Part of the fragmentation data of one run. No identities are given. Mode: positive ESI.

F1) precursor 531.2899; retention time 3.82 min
120.0811 113
185.1315 42
189.0870 54
201.1223 51
215.1383 999
216.1420 171
217.0829 81
229.1536 57
300.1633 73
318.1773 49
350.6923 75
362.2099 116
424.2281 45

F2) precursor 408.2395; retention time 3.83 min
84.0813 259
86.0976 555
120.0793 999
129.1011 641
136.0748 423
155.0785 251
183.1543 302
198.1359 218
201.1237 244
211.1422 237
254.1589 848
258.1483 228
263.1368 632
326.1671 914
350.2077 224
367.2465 262
373.2296 291
401.2278 410

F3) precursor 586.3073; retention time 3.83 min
201.1204 42
215.1381 88
228.1308 54
229.1169 75
229.1518 98
243.1693 999
244.1706 175
245.0767 135
245.1788 70
340.1454 42
343.1675 47
344.1441 83
358.1650 56
456.2446 44
584.3038 44

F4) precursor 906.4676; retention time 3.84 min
215.1388 20
229.1503 21
245.1825 19
298.1440 17
343.1685 24
407.1845 18
418.2256 27
471.2473 29
490.2241 22
505.2573 18
607.2892 18
677.4016 36
678.4001 20
793.3822 32
902.5148 38
903.5088 50
904.5131 27
906.4669 999

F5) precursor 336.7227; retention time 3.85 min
86.0973 76
120.0827 97
132.1021 222
154.0951 67
155.0809 112
157.1073 142
159.0927 64
169.1089 248
197.1007 203
214.1301 291
215.1330 86
231.1556 131
282.1904 174
299.2176 999
300.2203 106
326.2263 101
327.2134 523
328.2164 130

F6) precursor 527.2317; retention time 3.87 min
104.0534 808
120.0777 469
157.1319 944
185.1276 712
201.1240 434
215.1384 466
217.0814 586
221.0950 999
229.1536 883
235.1082 508
240.0971 509
258.1084 656
263.0995 330
300.1531 725
313.1531 689
369.1357 404
370.1225 354
392.1439 467

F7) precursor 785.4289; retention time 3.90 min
159.0947 36
166.0808 36
169.1361 40
173.0914 37
215.1395 67
254.1528 43
302.1352 79
356.1569 46
387.2287 38
393.2234 49
415.2071 80
510.2856 41
511.3057 45
546.2751 34
571.3033 42
686.3545 104
687.3729 55
785.4296 999

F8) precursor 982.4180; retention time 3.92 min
258.1104 71
392.1427 77
407.1620 224
408.1618 87
447.2211 81
542.2984 215
576.2629 218
593.3079 82
704.3220 220
833.3683 314
834.3729 148
861.1400 164
861.3710 145
861.6339 95
861.8902 87
979.4979 89
980.5150 77
982.4186 999

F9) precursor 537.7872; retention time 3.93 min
120.0806 51
147.1132 42
201.1226 999
202.1257 120
215.1348 41
229.1177 223
229.1523 46
263.1371 99
274.1003 68
331.2335 73
369.1738 42
423.7323 55
528.7838 90
529.2882 65

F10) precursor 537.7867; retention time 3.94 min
129.1036 71
147.1122 73
187.1071 68
201.1220 999
202.1236 137
211.1427 56
213.1628 68
215.1375 58
223.1061 55
229.1197 163
229.1512 157
260.1956 56
263.1375 185
331.2322 101
424.2258 63
434.2691 59
528.7795 89
529.2891 65

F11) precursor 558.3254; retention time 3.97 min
120.0809 775
173.1264 573
201.1231 431
215.1389 940
217.1327 906
229.1191 430
229.1526 626
243.1327 658
245.1239 999
298.1762 553
302.1344 935
314.1469 561
332.1610 776
380.1404 422
415.2181 447
415.2491 581
427.2352 663
445.2388 491

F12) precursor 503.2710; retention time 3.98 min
120.0810 424
129.1012 182
136.0748 191
169.0987 219
197.0920 336
201.1228 999
214.1194 421
215.1223 213
229.1164 182
230.0765 192
271.1755 175
288.2049 224
329.1440 738
379.1969 210
397.2085 409
417.2466 273
451.2307 239
503.2713 209

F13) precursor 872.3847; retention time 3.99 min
215.1416 51
279.1341 564
280.1407 105
427.2561 80
449.2330 170
458.2515 63
557.3077 108
835.4427 78
843.1390 62
843.3965 66
843.6348 54
843.8702 70
869.4799 71
869.7475 48
870.1175 53
870.3792 116
870.4425 88
872.3870 999

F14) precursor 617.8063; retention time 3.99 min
132.1023 161
187.0721 210
202.0807 253
215.1365 349
226.1551 342
230.0763 999
243.1320 682
322.1763 137
343.1609 597
374.2288 186
391.2364 171
457.2364 126
467.2518 163
471.1567 174
472.1583 147
486.2646 153
615.3514 760
617.7972 281

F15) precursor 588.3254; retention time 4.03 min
120.0801 717
201.1214 301
215.1378 332
227.1750 205
229.1181 470
229.1522 243
231.0954 533
233.1642 999
234.1689 196
261.1581 563
342.1979 296
344.1797 777
429.2694 206
457.2613 269
460.2495 250
529.7792 277
573.3342 520
588.3219 510

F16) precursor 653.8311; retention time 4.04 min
120.0814 238
132.1037 245
157.0945 237
205.0977 359
215.1395 190
229.1557 646
233.0953 413
243.1254 227
263.1375 287
279.1328 999
280.1323 186
295.1654 299
348.1261 424
356.2277 212
424.2593 295
548.7968 216
650.3667 240
653.8241 691

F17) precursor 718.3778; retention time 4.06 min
86.0981 215
120.0812 190
183.1088 113
200.1373 136
201.1243 121
215.1381 150
229.1166 122
229.1535 307
250.1173 138
263.1391 999
264.1417 115
278.1129 196
343.1593 789
344.1530 143
391.1962 496
428.2474 296
456.2601 213
490.2693 127

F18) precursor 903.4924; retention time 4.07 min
136.0757 198
215.1418 208
255.1463 408
303.1780 207
386.1885 176
402.2120 689
403.2231 178
419.1948 189
449.2339 227
556.3195 182
585.3000 393
602.3297 633
603.3340 261
703.3738 999
704.3787 276
901.4142 173
901.5145 426
903.4913 851

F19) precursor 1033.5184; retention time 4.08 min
293.1148 29
398.1667 68
497.2422 57
498.2381 24
611.2991 31
618.2654 24
628.3301 427
629.3300 103
675.3102 28
741.4090 132
742.4175 59
803.3517 69
804.3636 33
805.3737 26
902.4238 106
903.4276 45
904.4344 24
1033.5182 999

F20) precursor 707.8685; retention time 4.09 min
243.1310 447
284.1960 523
295.1655 423
385.2411 359
406.1966 389
413.2395 985
415.2513 987
424.2049 449
463.2152 335
537.2919 420
548.3030 421
576.2999 999
577.3057 321
583.7878 361
592.7932 407
640.3237 512
640.8254 397
707.8724 787

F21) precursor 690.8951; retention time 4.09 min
120.0795 261
159.0923 355
201.0847 506
215.1383 381
229.1534 416
243.1328 664
263.1399 312
302.1475 488
314.1718 999
315.1697 373
318.1765 262
374.2284 376
427.2567 563
556.2939 649
557.2996 262
687.3904 275
688.9174 266
689.3931 329

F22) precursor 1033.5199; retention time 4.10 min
263.1353 63
406.1992 58
407.1933 71
497.2432 107
610.3216 58
611.3119 64
628.3243 525
629.2776 54
629.3306 249
692.3206 64
741.4126 133
742.4120 57
803.3610 185
883.4438 55
902.4341 163
903.4375 76
907.4453 55
1033.5179 999

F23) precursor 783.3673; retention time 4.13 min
101.0700 100
183.1485 412
205.0974 81
211.1444 413
215.1389 96
241.0801 76
302.1302 113
369.1398 869
370.1424 156
415.2307 999
416.2366 150
417.2446 90
466.1914 379
528.2921 97
551.2798 164
558.7682 76
579.2725 213
580.2795 82

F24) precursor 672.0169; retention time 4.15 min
212.1382 56
215.1399 49
229.1551 54
252.1317 50
263.1390 999
264.1410 168
295.1778 100
305.1617 45
315.6833 51
323.1712 315
324.1739 47
434.2747 65
434.7273 67
533.3076 77
579.2998 65
585.2998 81
586.3025 60
669.9078 54

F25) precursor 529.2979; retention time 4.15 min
86.0967 339
120.0793 525
129.1022 585
132.1060 282
184.0726 405
185.1278 525
202.0813 648
215.1382 412
226.1203 339
229.1542 381
230.0776 621
245.0751 283
282.0724 412
285.1911 376
359.1172 321
374.1181 499
398.2751 297
517.3314 999

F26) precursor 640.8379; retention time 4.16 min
201.1183 135
229.1199 119
229.1542 586
263.1370 999
264.1424 186
323.1647 110
326.1742 124
328.1162 106
346.1335 145
397.2144 103
399.2182 284
429.2511 95
460.9149 86
512.3057 123
533.3032 91
585.3066 255
586.3145 93
628.8367 103

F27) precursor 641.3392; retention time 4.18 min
86.0986 73
130.0663 105
136.0750 163
201.1209 89
215.1413 79
229.1214 137
229.1537 207
242.1606 75
243.1308 93
247.1416 83
263.1389 999
264.1412 187
300.1676 83
323.1704 194
512.3081 84
519.5758 71
585.2982 248
639.4132 86

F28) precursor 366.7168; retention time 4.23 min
84.0462 106
106.0667 132
120.0798 999
143.1180 328
157.0997 242
167.0804 250
171.1105 350
185.0889 224
226.1180 119
231.1686 138
245.1721 186
261.0641 107
263.1378 232
271.1808 118
314.1445 107
318.1787 157
349.1861 131
364.6747 110

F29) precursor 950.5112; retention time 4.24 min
458.2393 363
544.2314 249
546.3164 230
557.3124 233
571.3058 191
645.3409 207
673.0137 241
673.3608 210
707.4131 199
729.3893 648
730.3986 494
876.4589 331
891.4616 477
891.9745 513
947.0256 264
947.5059 266
948.5244 443
950.5149 999

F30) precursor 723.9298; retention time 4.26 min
104.0520 103
229.1528 727
230.1524 174
263.1383 295
316.1489 999
401.2348 188
425.7679 188
426.2751 198
429.2314 493
430.2396 286
463.2038 124
509.8176 452
510.3164 299
510.8199 180
544.2581 139
562.2644 106
721.3918 119
723.9344 390

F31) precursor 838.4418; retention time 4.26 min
102.0720 64
129.1023 93
171.1077 108
226.1212 65
263.1344 109
268.1054 67
269.1891 67
279.1715 77
326.1726 95
326.2070 109
378.1631 76
454.2822 75
557.2424 82
560.3290 69
641.3418 70
807.9916 75
821.4136 66
838.4449 999

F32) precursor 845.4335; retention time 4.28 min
415.2527 514
416.2559 97
451.1900 103
563.3202 155
777.8993 222
778.3878 111
787.3936 98
808.0006 152
842.3990 105
842.4478 104
842.7817 97
842.9177 99
843.1215 257
843.3719 223
843.4097 218
843.6238 217
843.8793 242
845.4304 999

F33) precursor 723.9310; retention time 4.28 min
215.1410 117
229.1528 999
316.1508 759
317.1565 125
330.1628 122
341.2179 114
342.2032 120
425.7715 253
426.2846 126
429.2327 523
430.2314 141
445.1860 115
509.8210 339
510.3147 226
539.2559 169
721.4019 147
722.3972 182
723.9288 352

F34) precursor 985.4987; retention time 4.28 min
286.1580 88
415.1975 138
416.1976 77
458.2241 999
459.2248 211
528.2816 167
529.2794 57
571.3112 70
572.3049 40
985.4989 522

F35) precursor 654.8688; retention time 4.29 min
86.0966 142
136.0741 84
185.1670 194
199.1027 92
201.1203 94
215.1380 256
227.1741 130
228.1423 117
229.1188 122
229.1527 97
279.1327 98
300.1589 190
413.2437 105
526.3243 89
548.7923 999
549.2914 793
549.7965 147
654.8646 99

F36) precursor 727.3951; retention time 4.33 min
86.0989 85
136.0724 79
187.1434 999
188.1469 80
201.1195 83
215.1370 431
216.1425 98
229.1542 71
243.1682 106
330.1628 122
349.1538 63
357.1911 73
437.2666 62
472.7795 56
562.3149 61
721.3881 135
723.3303 56
727.3923 350

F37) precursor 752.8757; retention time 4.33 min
132.0999 98
137.0813 98
185.0908 143
229.1171 137
229.1531 999
230.1599 142
263.1406 161
375.1570 101
487.2588 114
638.7998 224
639.3069 194
643.8239 94
686.8604 94
688.3471 107
712.6386 96
721.7305 128
749.0563 98
750.3896 168

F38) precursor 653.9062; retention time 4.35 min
86.0986 126
120.0798 125
132.1004 110
200.1374 201
213.1604 126
227.1748 126
228.1323 553
229.1169 132
300.1598 162
313.2235 265
341.2166 999
342.2041 414
359.1814 146
413.2428 388
440.2837 457
441.2877 237
526.3232 193
548.7907 108

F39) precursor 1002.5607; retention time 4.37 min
159.0901 116
373.1826 221
486.2696 153
517.3038 189
543.2925 105
600.3171 110
630.3872 141
669.3305 140
687.3368 156
764.4105 77
782.4199 409
783.4171 218
784.4315 95
800.4291 269
801.4357 175
913.5134 240
914.5106 206
1002.5615 999

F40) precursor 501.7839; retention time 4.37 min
86.0956 180
159.0911 999
159.1078 600
160.0913 153
185.1655 172
203.1383 558
272.1728 340
273.1776 138
297.1511 175
300.1687 149
315.1647 149
373.1872 431
374.1906 148
400.2494 161
410.2403 149
441.2576 214
468.2618 149
487.2665 177

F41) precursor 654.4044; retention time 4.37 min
201.1197 369
213.1595 200
215.1346 260
228.1353 451
229.1191 540
229.1573 222
263.1433 266
279.1719 198
314.2053 294
341.2223 614
342.2021 999
343.2047 143
434.2694 188
434.7671 170
440.2836 405
441.2720 566
442.2645 244
605.3322 212

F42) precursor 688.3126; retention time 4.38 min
104.0521 170
120.0796 135
159.0907 999
160.0961 148
187.0815 140
240.0990 435
290.1288 203
301.1522 355
318.1248 292
318.1768 504
319.1803 151
343.1399 113
371.1361 393
512.2029 92
513.1945 87
529.2256 230
557.2151 364
559.2078 88

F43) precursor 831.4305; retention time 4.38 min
120.0827 50
215.1384 61
263.1404 57
432.2250 48
583.2940 58
587.3009 52
599.6264 50
600.3185 295
642.3264 58
666.3616 69
695.6194 48
729.4109 49
810.8292 53
827.9577 55
828.4568 152
828.9750 57
829.4379 65
831.4364 999

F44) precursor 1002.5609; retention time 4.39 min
373.1872 341
428.2500 189
486.2660 180
517.2926 215
600.3121 174
630.3804 156
669.3329 231
687.3480 264
764.4046 111
782.4169 544
783.4257 243
800.4323 343
801.4327 155
816.4675 113
895.5034 133
913.5143 278
914.5225 156
1002.5633 999

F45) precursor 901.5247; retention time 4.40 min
243.1312 73
397.2028 65
415.2188 445
416.2180 198
441.2671 67
500.3041 170
510.2869 197
528.3008 747
529.3062 203
613.3851 125
623.3810 188
641.3856 386
642.3890 122
657.3428 259
752.4190 126
770.4275 357
771.4324 173
901.5195 999

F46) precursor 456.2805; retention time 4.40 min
101.0712 70
120.0792 144
137.0441 56
139.1223 60
173.1258 294
201.1228 307
214.1611 62
229.1552 999
230.1572 80
240.0966 110
242.1458 109
247.0715 71
253.0886 82
257.1223 163
311.1701 69
353.1864 88
370.2084 188
413.1855 71

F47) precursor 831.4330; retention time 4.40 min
129.1051 79
229.1547 98
342.2347 81
356.2262 77
487.2274 71
529.2193 61
572.3064 70
583.2874 180
600.3141 257
601.3205 171
663.2787 70
737.3666 57
827.9627 60
828.4654 268
829.3537 102
829.3982 64
829.4678 99
831.4276 999

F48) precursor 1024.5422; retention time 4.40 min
156.1221 88
343.1581 73
369.2055 74
624.3251 82
701.3810 75
732.2738 78
739.8822 78
743.8124 87
803.7388 87
810.4028 82
819.2998 78
844.1412 95
862.2393 78
891.4399 93
968.7053 84
986.2046 92
1021.3525 86
1024.5402 999

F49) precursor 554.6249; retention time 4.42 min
86.0967 307
120.0824 345
136.0721 314
143.0419 262
184.0733 431
185.0554 355
202.0803 490
213.1574 470
230.0773 999
277.1172 308
297.1539 383
343.1630 512
409.1699 201
433.2180 228
517.3120 251
518.3187 196
522.3058 212
522.8031 263

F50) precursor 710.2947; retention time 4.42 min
136.0744 109
166.0846 95
200.1022 100
201.1283 94
212.0977 92
228.1283 142
229.1185 171
229.1491 121
242.1101 136
245.1843 114
249.1597 85
283.1427 97
355.2014 99
365.1319 94
411.1305 91
414.2144 91
597.2048 399
710.2899 999

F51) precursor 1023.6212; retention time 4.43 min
229.1457 121
261.1614 76
388.1650 82
458.2392 71
608.3149 75
675.6659 74
688.3240 106
710.2805 76
725.7231 71
732.2678 81
793.3721 86
794.3867 122
913.3304 88
1004.9088 73
1005.9827 94
1020.5594 77
1021.4710 108
1023.6217 999

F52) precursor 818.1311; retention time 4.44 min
120.0930 239
228.1294 215
344.2011 281
444.2425 250
475.2780 505
539.3041 218
557.3195 700
571.3275 330
572.3032 634
622.7593 222
684.4032 449
685.3828 405
792.4043 255
808.4433 258
809.8231 222
815.4819 738
816.4590 573
818.1376 999

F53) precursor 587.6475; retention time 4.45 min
120.0804 672
199.1764 359
201.1245 363
214.1208 444
215.1400 471
229.1546 930
243.1307 302
245.1873 357
261.1545 368
276.1370 544
313.1550 312
328.2219 359
329.1424 999
342.1978 658
397.2117 586
414.2386 382
430.7307 298
517.3106 313

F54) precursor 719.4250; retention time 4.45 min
246.0928 510
356.2198 229
358.2117 847
359.1736 973
360.1724 234
440.2921 235
444.2682 191
455.2394 193
471.2986 367
472.2598 825
473.2598 347
554.3055 252
571.3292 895
572.3286 308
600.3432 237
717.4117 933
717.7404 561
719.4266 999

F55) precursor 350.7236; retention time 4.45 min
84.0451 113
84.0835 74
86.0949 146
106.0661 139
112.0874 101
114.0394 149
132.1029 108
160.0398 158
183.1132 73
197.1292 91
201.1223 999
202.1265 139
229.1186 440
298.1653 191
315.1908 172
316.1909 75
342.2025 111
343.1871 222

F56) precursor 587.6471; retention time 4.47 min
86.0980 232
165.1032 400
197.0886 345
213.1600 269
214.1205 571
215.1360 301
229.1570 359
230.0726 240
233.1680 211
263.1377 999
326.2430 219
328.2271 226
329.1442 971
342.2023 325
397.2105 534
441.2545 215
522.8064 221
587.6443 378

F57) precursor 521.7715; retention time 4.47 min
120.0807 999
121.0836 148
159.0890 51
166.0874 51
215.1194 171
245.1323 107
249.1206 102
263.1378 121
267.1381 145
279.1758 64
297.1233 65
355.1574 65
356.1693 50
358.2136 55
389.2670 57
417.2576 169
512.7628 112
513.2645 54

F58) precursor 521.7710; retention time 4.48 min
120.0802 999
121.0839 100
211.1441 71
213.0852 85
215.1230 106
216.1234 43
217.1342 117
245.1313 81
249.1185 97
263.1402 100
267.1338 90
279.1670 67
295.1405 42
389.2637 44
417.2601 150
418.2613 47
512.7646 81
513.7697 41

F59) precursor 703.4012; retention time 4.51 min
159.0902 210
184.0727 476
201.1213 300
215.1384 999
229.1204 212
235.1056 254
242.1597 227
263.1021 683
263.1401 552
264.1003 156
277.1355 600
295.1487 152
303.1348 188
305.1317 271
328.1876 438
342.1993 178
376.1876 854
535.2131 173

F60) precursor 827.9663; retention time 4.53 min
316.1520 137
344.1792 167
356.2152 240
401.2302 151
429.2353 206
430.2354 177
453.2661 144
475.2566 173
500.2761 562
552.3365 217
712.8911 185
713.3796 167
748.9288 140
762.4166 372
762.9246 438
763.4258 162
824.4108 135
827.9617 999

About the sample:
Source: Homo sapiens
MS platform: maXis
Preparation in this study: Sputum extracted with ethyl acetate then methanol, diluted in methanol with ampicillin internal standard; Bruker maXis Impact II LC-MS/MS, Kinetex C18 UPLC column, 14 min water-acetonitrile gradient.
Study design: Longitudinal sputum samples from six adults with cystic fibrosis were collected over about a year through stable periods, exacerbations and antibiotic treatment. The study examines how the microbiome and metabolome change over time and across disease states.
This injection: material: sputum; clinical group: cystic fibrosis; extract: ethyl acetate and methanol; method: Bruker maXis Impact II, C18 reversed-phase LC-MS/MS
Study: Longitudinal CF Sputum Samples
